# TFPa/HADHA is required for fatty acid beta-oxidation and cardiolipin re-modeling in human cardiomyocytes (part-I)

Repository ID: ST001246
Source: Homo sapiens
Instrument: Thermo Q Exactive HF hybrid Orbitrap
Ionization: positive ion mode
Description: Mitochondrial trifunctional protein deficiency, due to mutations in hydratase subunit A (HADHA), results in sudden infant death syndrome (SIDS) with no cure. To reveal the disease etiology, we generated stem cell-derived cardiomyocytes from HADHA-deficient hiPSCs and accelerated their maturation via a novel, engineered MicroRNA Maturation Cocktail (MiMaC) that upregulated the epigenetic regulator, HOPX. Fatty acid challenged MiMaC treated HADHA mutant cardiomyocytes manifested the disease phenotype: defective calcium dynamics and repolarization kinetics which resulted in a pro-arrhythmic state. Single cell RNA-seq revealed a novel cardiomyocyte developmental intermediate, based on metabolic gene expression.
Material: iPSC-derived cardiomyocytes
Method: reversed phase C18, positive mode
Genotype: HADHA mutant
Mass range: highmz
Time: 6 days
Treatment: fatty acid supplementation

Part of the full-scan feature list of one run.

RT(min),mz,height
5.02,1581.6135,2.9e5
5.02,1717.1231,2.0e5
5.02,1634.1204,1.3e5
5.02,1975.8617,1.3e5
5.02,1573.5824,1.3e5
5.02,1941.8611,1.2e5
5.02,1978.8644,1.1e5
5.02,1210.3530,1.1e5
5.02,1602.1724,1.0e5
5.02,1991.3521,8.9e4
5.02,1234.3139,8.7e4
5.02,1452.1014,8.1e4
5.02,1618.5863,7.4e4
5.03,1584.1047,2.3e5
5.03,1559.5932,2.1e5
5.03,1652.0881,1.8e5
5.03,1586.0603,1.1e5
5.03,1670.1174,1.0e5
5.03,1610.0663,9.3e4
5.03,1645.6021,9.2e4
5.03,1698.1563,9.2e4
5.03,1480.1273,9.0e4
5.03,1624.5880,8.0e4
5.03,1997.3549,6.7e4
5.03,1584.5950,1.5e5
5.03,1620.0833,7.5e4
5.04,1486.0836,1.5e5
5.04,1303.7886,1.1e5
5.04,1987.3470,9.3e4
5.04,1627.5660,7.6e4
5.04,1991.8386,6.9e4
5.04,1281.8007,6.1e4
5.04,1643.1798,5.9e4
5.04,1610.5722,5.3e4
5.04,1632.5791,4.8e4
5.04,1728.1334,4.4e4
5.04,1800.1299,4.0e4
5.05,1699.0709,1.7e5
5.05,1627.0736,1.6e5
5.05,1599.0032,9.6e4
5.05,1625.0785,8.1e4
5.05,1778.1497,6.4e4
5.05,1479.0255,4.7e4
5.05,1647.5797,3.9e4
5.06,1577.0394,3.3e5
5.06,1456.0393,2.3e5
5.06,1954.8391,1.5e5
5.06,1969.8320,9.7e4
5.06,1960.8354,9.2e4
5.06,1984.3448,8.7e4
5.06,1951.8408,7.9e4
5.06,1999.3466,7.8e4
5.06,1297.8354,7.1e4
5.06,1974.8421,7.0e4
5.06,1616.5756,6.4e4
5.06,1994.8366,6.4e4
5.06,1439.0229,5.5e4
5.06,1598.5676,4.0e4
5.06,1617.0515,3.8e4
5.07,1505.0364,2.9e5
5.07,1564.5899,2.5e5
5.07,1946.8564,2.4e5
5.07,1947.3559,2.2e5
5.07,1476.1314,2.2e5
5.07,1944.8586,1.8e5
5.07,1932.8578,1.6e5
5.07,1565.5649,1.6e5
5.07,1554.5617,1.6e5
5.07,1957.8556,1.5e5
5.07,1959.3529,1.5e5
5.07,1550.5705,1.5e5
5.07,1942.3570,1.3e5
5.07,1925.8420,1.2e5
5.07,1459.1052,1.2e5
5.07,1552.5993,1.1e5
5.07,1587.5644,9.0e4
5.07,1458.0956,8.1e4
5.07,1549.6059,8.0e4
5.07,1911.8330,8.0e4
5.07,1918.8430,7.9e4
5.07,1961.3284,7.8e4
5.07,1450.1169,7.6e4
5.07,1982.3390,7.3e4
5.07,1588.5836,7.3e4
5.07,1909.8358,7.2e4
5.07,1329.7978,6.6e4
5.07,1982.8392,5.9e4
5.07,1996.3266,5.0e4
5.07,1537.5746,4.9e4
5.07,1530.5682,3.5e4
5.07,1923.8510,1.1e5
5.07,1928.8423,1.0e5
5.07,1532.3123,9.3e4
5.07,1969.3439,9.2e4
5.07,1979.3524,9.0e4
5.07,1481.0585,3.6e4
5.08,1537.0580,2.2e5
5.08,1961.8609,1.0e5
5.08,1998.8414,8.7e4
5.08,1975.3361,8.5e4
